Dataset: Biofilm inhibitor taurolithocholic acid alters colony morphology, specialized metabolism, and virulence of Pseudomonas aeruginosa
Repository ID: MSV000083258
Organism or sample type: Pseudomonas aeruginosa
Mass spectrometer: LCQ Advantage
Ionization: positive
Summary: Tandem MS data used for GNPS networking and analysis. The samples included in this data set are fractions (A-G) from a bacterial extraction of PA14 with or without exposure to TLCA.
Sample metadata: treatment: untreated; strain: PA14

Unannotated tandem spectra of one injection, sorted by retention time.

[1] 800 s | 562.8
>30%: 544.8
5-30%: 422.4, 430.3, 508.1, 531.4, 532.1, 539.3, 545.9, 553.5, 554.3

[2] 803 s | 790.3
>30%: 790.2
5-30%: 382.9, 530.0
<5%: 337.0, 365.0, 408.1, 544.3, 562.0, 677.3, 772.3

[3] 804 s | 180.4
>30%: 119.7, 162.6
5-30%: 104.8, 107.0, 122.8, 134.6, 147.4, 148.6, 153.4, 164.5

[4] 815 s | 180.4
>30%: 162.6, 180.7
5-30%: 93.0, 95.7, 120.0, 124.1, 134.5, 149.4, 165.6, 170.0

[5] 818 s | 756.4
>30%: 675.0, 681.4, 691.7, 732.7, 756.3
5-30%: 688.8, 702.8, 705.3

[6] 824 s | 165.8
>30%: 119.8, 132.6, 150.2, 165.7
5-30%: 72.5, 105.0, 134.6, 146.8, 151.6, 154.5

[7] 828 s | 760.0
>30%: 280.5, 298.4, 299.5, 429.7, 502.7, 503.6
5-30%: 297.6, 300.6, 359.5, 428.8

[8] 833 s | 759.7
>30%: 298.2, 299.4, 428.8, 429.6, 502.8, 503.8, 504.7
5-30%: 282.1, 300.6, 359.4

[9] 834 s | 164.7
>30%: 132.7, 149.4, 150.5, 159.0, 164.7
5-30%: 120.5, 136.9, 146.1, 147.8, 162.7

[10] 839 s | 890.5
>30%: 383.6, 613.4, 627.0, 628.1, 801.6, 838.4, 841.6, 854.1, 890.2
5-30%: 851.8

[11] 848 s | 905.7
>30%: 358.4, 428.7
5-30%: 284.5, 326.8, 354.8, 418.2, 502.7, 662.7, 862.9, 873.1

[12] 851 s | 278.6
>30%: 148.8, 204.5, 245.8
5-30%: 166.9, 215.9, 232.6, 249.6, 258.9, 259.7, 278.7

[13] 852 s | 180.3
>30%: 162.7
5-30%: 105.8, 122.5, 123.1, 149.0, 162.0
<5%: 152.0, 152.9

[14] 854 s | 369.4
>30%: 159.6, 273.8, 309.7, 360.7, 369.0
5-30%: 220.7, 299.7, 301.8, 309.0, 338.3

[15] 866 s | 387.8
>30%: 343.7
5-30%: 342.8, 387.8
<5%: 165.7, 245.7, 258.7, 342.0, 371.0, 372.1, 378.9

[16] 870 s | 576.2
>30%: 559.0
5-30%: 177.2, 227.7, 340.2, 394.7, 425.0, 434.9, 514.5, 567.8, 576.0

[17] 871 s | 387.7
>30%: 342.8, 343.7
5-30%: 286.7, 370.6
<5%: 178.6, 299.1, 328.7, 360.3, 378.9, 387.8

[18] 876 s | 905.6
>30%: 358.4, 428.8
5-30%: 266.6, 294.4, 298.7, 312.6, 354.9, 415.0, 764.0, 887.5

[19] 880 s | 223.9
>30%: 206.9, 223.8
<5%: 206.1

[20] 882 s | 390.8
>30%: 148.9, 166.7, 278.6
5-30%: 260.4, 358.5
<5%: 112.5, 277.4, 345.6, 360.9, 373.2

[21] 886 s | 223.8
>30%: 206.9, 223.8
<5%: 206.3

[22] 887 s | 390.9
>30%: 148.9, 166.6, 278.6
5-30%: 260.3, 358.6
<5%: 112.1, 165.7, 257.8, 277.9, 354.6

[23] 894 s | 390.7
>30%: 148.9, 166.7, 278.6
5-30%: 259.8, 260.5
<5%: 112.4, 148.2, 215.0, 234.9, 277.8

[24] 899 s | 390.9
>30%: 148.9, 166.7, 278.6
5-30%: 260.4
<5%: 112.5, 180.6, 259.1, 277.4, 358.7, 390.8

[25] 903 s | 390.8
>30%: 148.9, 166.6, 278.6
5-30%: 260.4
<5%: 112.4, 162.9, 165.9, 256.5, 277.9, 327.7

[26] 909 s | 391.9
>30%: 148.8, 166.6, 260.5, 278.7
5-30%: 112.5, 149.7, 259.8, 279.8
<5%: 258.9, 278.0

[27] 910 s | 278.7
>30%: 148.9, 166.6, 204.5, 278.7
5-30%: 146.7, 164.6, 186.8, 251.0, 251.8, 252.6

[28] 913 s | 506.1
>30%: 261.8, 283.9, 352.7, 376.7, 424.6, 489.7, 497.3
5-30%: 387.8, 440.0, 461.8

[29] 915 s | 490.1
>30%: 265.8, 394.1, 481.0, 490.1
5-30%: 215.7, 274.7, 341.2, 350.3, 457.7, 484.8

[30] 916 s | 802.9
>30%: 381.1, 420.3, 581.7, 631.4, 710.1, 757.8, 793.5, 801.0, 803.1
5-30%: 629.5

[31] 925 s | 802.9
>30%: 351.7, 459.7, 607.4, 655.3, 734.4, 756.8, 759.1, 784.1, 784.7, 785.7

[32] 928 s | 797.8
>30%: 448.7, 679.7, 766.6, 779.4
5-30%: 363.3, 388.9, 677.1, 695.0, 752.2

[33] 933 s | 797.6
>30%: 673.3, 767.9, 782.7, 796.1, 797.3
5-30%: 599.9, 685.3, 762.0, 764.9, 789.4

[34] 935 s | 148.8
>30%: 116.5, 134.4, 148.8
<5%: 42.6, 84.7, 113.6, 115.6, 129.6, 130.4, 133.2

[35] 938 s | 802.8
>30%: 279.6, 614.9, 730.5, 743.1, 757.5, 770.7, 773.4, 784.3, 787.2
5-30%: 428.1

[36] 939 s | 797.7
>30%: 562.1, 648.8, 737.9, 750.6, 769.0, 779.0, 787.7
5-30%: 454.4, 748.7, 788.9

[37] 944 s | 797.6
>30%: 437.1, 725.1, 735.1, 760.1, 765.4, 780.2
5-30%: 463.8, 733.0, 760.9

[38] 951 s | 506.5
>30%: 243.7, 310.8, 320.6, 350.9, 410.0, 416.0, 464.8, 476.9, 478.0, 494.4

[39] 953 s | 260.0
>30%: 260.0
5-30%: 259.0

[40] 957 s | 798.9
>30%: 798.5
5-30%: 651.4, 652.2, 685.0, 781.9, 788.4
<5%: 587.1, 644.8, 686.1

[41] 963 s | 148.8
>30%: 116.5, 134.4, 148.7
5-30%: 133.4
<5%: 102.6, 104.8, 106.7, 115.7, 129.7, 130.8

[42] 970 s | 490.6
>30%: 266.7, 378.7
5-30%: 308.4, 363.1, 385.5, 389.1, 409.9, 444.2, 472.4, 484.2

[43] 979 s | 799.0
>30%: 573.6, 799.2
5-30%: 694.1, 714.9, 753.1, 760.9, 762.9, 770.3, 777.1, 781.4

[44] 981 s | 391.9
>30%: 148.9, 166.6, 260.4, 278.6
5-30%: 259.4
<5%: 111.9, 112.6, 165.6, 277.8, 279.5

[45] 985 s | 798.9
>30%: 541.7, 585.2, 604.2, 719.2, 730.7, 794.8, 799.1
5-30%: 752.1, 781.8, 789.1

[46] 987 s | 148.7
>30%: 116.5
5-30%: 102.4, 115.8, 129.5, 134.3, 148.7
<5%: 72.7, 98.6, 130.7

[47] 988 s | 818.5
>30%: 302.7, 717.8, 771.1, 790.2, 803.8, 818.3
5-30%: 550.8

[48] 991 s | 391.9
>30%: 148.9, 166.6, 260.3, 278.6
5-30%: 112.6, 259.2
<5%: 149.9, 165.8, 277.7, 279.8

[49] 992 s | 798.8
>30%: 697.4, 747.6, 788.3, 798.9
5-30%: 755.3, 785.7
<5%: 472.1

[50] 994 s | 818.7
>30%: 549.4, 730.3, 745.7, 755.1, 775.9, 790.8, 799.9, 818.4
5-30%: 491.6, 682.6

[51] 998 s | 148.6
>30%: 116.5, 148.7
5-30%: 129.8, 130.8, 134.4
<5%: 72.6, 114.8, 118.2, 120.5, 133.6

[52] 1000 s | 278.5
>30%: 148.8, 204.4
5-30%: 115.6, 166.8, 173.7, 221.8, 250.4, 251.3, 260.8, 278.9

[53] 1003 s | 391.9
>30%: 148.8, 166.7, 278.6
5-30%: 166.0, 259.6, 260.5
<5%: 112.0, 149.8, 180.7, 279.8

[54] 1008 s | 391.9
>30%: 148.9, 166.7, 260.3, 278.6
<5%: 111.9, 149.9, 162.0, 180.6, 258.6, 279.7

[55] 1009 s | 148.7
>30%: 116.5, 148.8
5-30%: 102.4, 134.5
<5%: 101.4, 104.7, 106.9, 128.9, 129.8, 130.6

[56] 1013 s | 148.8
>30%: 116.5, 134.3, 148.8
<5%: 72.8, 102.4, 115.0, 118.8

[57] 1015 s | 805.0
>30%: 413.0, 414.0
5-30%: 412.2, 548.0, 780.4, 785.7, 805.1
<5%: 250.8, 371.8, 550.0

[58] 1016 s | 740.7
>30%: 533.4, 534.4, 628.7, 646.3, 655.7, 659.1, 660.3, 694.4, 722.6, 741.0

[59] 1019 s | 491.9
>30%: 266.4, 378.7, 379.7
5-30%: 267.6, 284.9, 395.8, 410.1, 430.8, 432.0, 444.8

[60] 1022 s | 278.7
>30%: 148.8, 166.6, 204.6
5-30%: 151.7, 222.7, 252.1, 260.8, 263.4, 268.7, 278.9

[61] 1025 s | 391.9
>30%: 148.9, 166.7, 260.3, 278.6
5-30%: 112.6, 277.9, 279.6
<5%: 165.9, 167.6, 259.2

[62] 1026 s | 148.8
>30%: 116.5, 148.7
5-30%: 134.5
<5%: 72.4, 102.5, 129.4, 130.7

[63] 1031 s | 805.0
>30%: 413.0, 414.0
5-30%: 411.9, 711.7, 714.7, 805.1
<5%: 327.6, 460.7, 758.2, 787.5

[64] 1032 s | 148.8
>30%: 116.5, 134.4
5-30%: 148.7
<5%: 84.7, 103.7, 106.8, 115.3, 121.0, 129.5, 130.6

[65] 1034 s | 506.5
>30%: 241.8, 379.9, 386.3, 407.5, 416.4, 424.1, 434.7, 455.5, 458.7, 506.7

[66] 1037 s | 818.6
>30%: 414.1, 602.0, 718.6, 754.8, 772.2, 802.9, 818.2
5-30%: 555.6, 676.5, 787.1

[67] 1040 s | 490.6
>30%: 266.6, 378.7
5-30%: 284.2, 377.8, 407.0, 410.1, 418.7, 430.1, 434.0, 490.8

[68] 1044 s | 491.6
>30%: 378.5, 379.6
5-30%: 266.6, 267.5, 334.4, 352.0, 392.8, 410.5, 411.4, 471.6

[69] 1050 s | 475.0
>30%: 334.6, 352.4, 362.7, 366.1, 380.2, 394.4, 474.9
5-30%: 333.9, 348.8, 351.5

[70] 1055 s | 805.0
>30%: 413.0, 414.0
5-30%: 412.4
<5%: 381.5, 430.5, 493.4, 608.7, 613.5, 712.7, 722.7

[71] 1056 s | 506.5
>30%: 350.4, 447.2, 458.6, 506.2
5-30%: 366.1, 379.7, 394.3, 473.6, 476.1, 480.6

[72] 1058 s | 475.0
>30%: 334.6, 348.6, 352.3, 362.8, 366.3, 380.2, 394.3, 474.9
5-30%: 351.5, 379.0

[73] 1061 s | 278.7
>30%: 148.7, 151.5, 166.7, 204.4, 246.0, 279.0
5-30%: 188.9, 218.4, 228.5, 270.6

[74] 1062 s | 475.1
>30%: 334.5, 352.3, 362.7, 380.2, 394.3, 474.9
5-30%: 348.6, 351.0, 366.2, 379.2

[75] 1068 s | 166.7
>30%: 119.8, 133.6, 134.6, 148.7, 152.5, 166.8
5-30%: 74.6, 120.6, 156.6, 165.1

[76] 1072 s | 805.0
>30%: 412.9, 414.0
5-30%: 443.3
<5%: 489.1, 639.7, 729.8, 744.2, 746.8, 757.8, 804.7

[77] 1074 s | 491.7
>30%: 266.6, 378.7, 397.3
5-30%: 267.6, 351.0, 365.7, 379.6, 394.9, 410.1, 446.0

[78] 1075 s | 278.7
>30%: 148.8, 166.8, 204.5, 264.2, 278.6
5-30%: 110.0, 146.8, 180.6, 231.2, 246.4

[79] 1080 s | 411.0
>30%: 362.1, 369.4, 384.7, 411.0
5-30%: 306.2, 308.9, 312.6, 355.3, 358.8, 381.7

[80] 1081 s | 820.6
>30%: 234.4, 743.6, 765.0, 774.4, 776.9, 791.2, 800.0, 802.9, 819.0, 821.0

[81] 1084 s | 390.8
>30%: 148.9, 166.7, 278.6
5-30%: 260.3
<5%: 112.5, 162.8, 180.5, 258.6, 259.3, 277.6

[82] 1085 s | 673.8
>30%: 456.3, 506.0, 510.3, 547.6, 648.1, 655.0, 656.6, 674.2
5-30%: 641.0, 655.9

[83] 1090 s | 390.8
>30%: 148.8, 166.6, 278.7
5-30%: 260.4, 278.1
<5%: 112.6, 162.9, 180.7, 259.2, 383.7

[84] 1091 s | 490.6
>30%: 266.7, 378.6, 490.9
5-30%: 193.5, 280.3, 350.3, 390.6, 391.7, 409.8, 410.4

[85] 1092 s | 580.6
>30%: 351.7, 456.8, 483.9, 484.6, 502.0, 506.0, 525.0, 543.4, 557.2, 562.0

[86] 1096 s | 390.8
>30%: 148.9, 166.6, 278.6
5-30%: 260.3
<5%: 112.6, 162.9, 180.6, 259.6

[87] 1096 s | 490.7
>30%: 266.5, 378.6
5-30%: 284.3, 298.1, 350.1, 364.5, 394.3, 410.5, 451.2, 491.0

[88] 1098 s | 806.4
>30%: 413.0, 414.1, 415.0, 479.8, 559.5, 740.5, 802.3, 806.2
5-30%: 672.5, 788.0

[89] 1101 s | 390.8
>30%: 148.9, 166.6, 278.7
5-30%: 259.9, 260.5, 277.8
<5%: 112.6, 149.9, 162.8, 180.6

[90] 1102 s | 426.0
>30%: 379.6, 408.7, 410.0, 425.9
5-30%: 166.7, 217.9, 357.6, 393.9, 406.9, 416.8

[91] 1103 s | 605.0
>30%: 492.8, 549.0, 605.0
5-30%: 278.7, 297.8, 353.7, 369.7, 425.6, 594.5, 595.1

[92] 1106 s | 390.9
>30%: 148.8, 166.6, 278.6
5-30%: 260.3
<5%: 112.5, 162.9, 165.9, 180.6, 256.5, 259.0

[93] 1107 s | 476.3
>30%: 334.9, 335.7, 352.4, 362.9, 363.7, 366.0, 380.3, 381.2, 394.3, 395.4

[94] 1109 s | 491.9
>30%: 266.7, 378.7, 410.3
5-30%: 267.6, 377.8, 379.7, 397.4, 411.3, 465.4, 492.0

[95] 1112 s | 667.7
>30%: 424.0, 472.0, 622.1, 638.7, 668.0
5-30%: 276.7, 370.0, 514.8, 634.9, 637.7

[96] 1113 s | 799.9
>30%: 571.0, 674.3, 699.2, 732.3, 741.5, 753.1, 800.0
5-30%: 468.9, 653.0, 719.6

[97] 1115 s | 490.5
>30%: 266.6, 378.7
5-30%: 248.7, 265.4, 280.2, 298.2, 376.7, 377.7, 393.9, 410.3

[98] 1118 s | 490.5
>30%: 266.7, 378.7
5-30%: 247.9, 266.1, 305.5, 377.9, 408.6, 409.4, 410.3, 441.2

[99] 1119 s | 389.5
>30%: 148.9, 162.8, 247.4, 265.6, 276.4, 302.4, 337.1, 345.7, 376.2, 386.5

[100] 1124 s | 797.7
>30%: 659.3, 682.9, 684.7, 711.9, 745.0, 797.6
5-30%: 605.8, 668.7, 702.9, 783.6

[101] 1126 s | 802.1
>30%: 411.0, 535.0, 545.7, 564.2, 727.2, 757.7, 785.6, 802.0
5-30%: 605.9, 763.1

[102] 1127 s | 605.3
>30%: 493.0, 549.1, 605.0
5-30%: 410.1, 425.5, 594.9
<5%: 369.5, 426.3, 437.0, 596.1

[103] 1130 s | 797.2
>30%: 455.0, 646.1, 778.7, 797.2
5-30%: 286.7, 717.8, 736.3, 758.5, 768.3
<5%: 684.8

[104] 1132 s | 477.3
>30%: 297.2, 352.9, 365.5, 382.0, 396.5, 425.5, 477.0
5-30%: 317.2, 336.2, 354.3

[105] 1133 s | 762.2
>30%: 681.3, 730.0, 762.3
5-30%: 298.5, 300.8, 358.6, 567.0, 699.1, 733.2, 743.6

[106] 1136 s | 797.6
>30%: 751.7, 766.8
5-30%: 304.8, 624.8, 674.4, 686.4, 694.8, 753.3, 794.7, 798.0

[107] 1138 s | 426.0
>30%: 130.2, 211.1, 313.9, 390.8, 407.2, 408.8, 426.0
5-30%: 180.0, 377.8, 389.5

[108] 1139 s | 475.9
>30%: 334.7, 335.6, 352.4, 353.3, 362.7, 363.7, 380.5, 381.3, 394.6, 475.9

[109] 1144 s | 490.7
>30%: 266.7, 378.7
5-30%: 235.8, 298.3, 378.0, 408.6, 431.6, 454.8, 462.8, 490.7

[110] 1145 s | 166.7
>30%: 119.8, 134.6, 148.6, 152.4, 166.7
5-30%: 94.8, 96.8, 103.6, 123.2, 147.8

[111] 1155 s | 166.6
>30%: 120.0, 148.7, 151.4, 166.8
5-30%: 120.8, 123.4, 133.5, 134.6, 150.3, 152.5

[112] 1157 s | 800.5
>30%: 544.5, 708.7, 765.4, 777.0
5-30%: 510.9, 663.6, 680.2, 743.1, 755.6, 781.6

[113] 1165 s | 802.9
>30%: 673.7, 767.1, 785.4, 803.2
5-30%: 689.7, 703.2, 726.8, 756.0, 758.3, 763.2

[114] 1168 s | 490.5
>30%: 266.6, 280.3, 378.0, 378.7, 410.2, 480.0
5-30%: 247.7, 350.4, 383.8, 427.2

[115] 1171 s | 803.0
>30%: 460.8, 613.8, 703.8, 788.5, 803.2
5-30%: 639.3, 688.6, 704.4, 794.2

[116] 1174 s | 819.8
>30%: 625.3, 650.9, 662.4, 744.6, 773.1, 773.8, 819.9
5-30%: 624.1, 753.9, 761.3

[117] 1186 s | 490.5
>30%: 266.5, 378.9, 410.1
5-30%: 248.9, 258.8, 376.0, 378.0, 426.3, 444.3, 447.7

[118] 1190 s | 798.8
>30%: 670.1, 705.6, 757.4, 799.1
5-30%: 607.3, 623.3, 684.1, 710.8, 752.2, 783.7
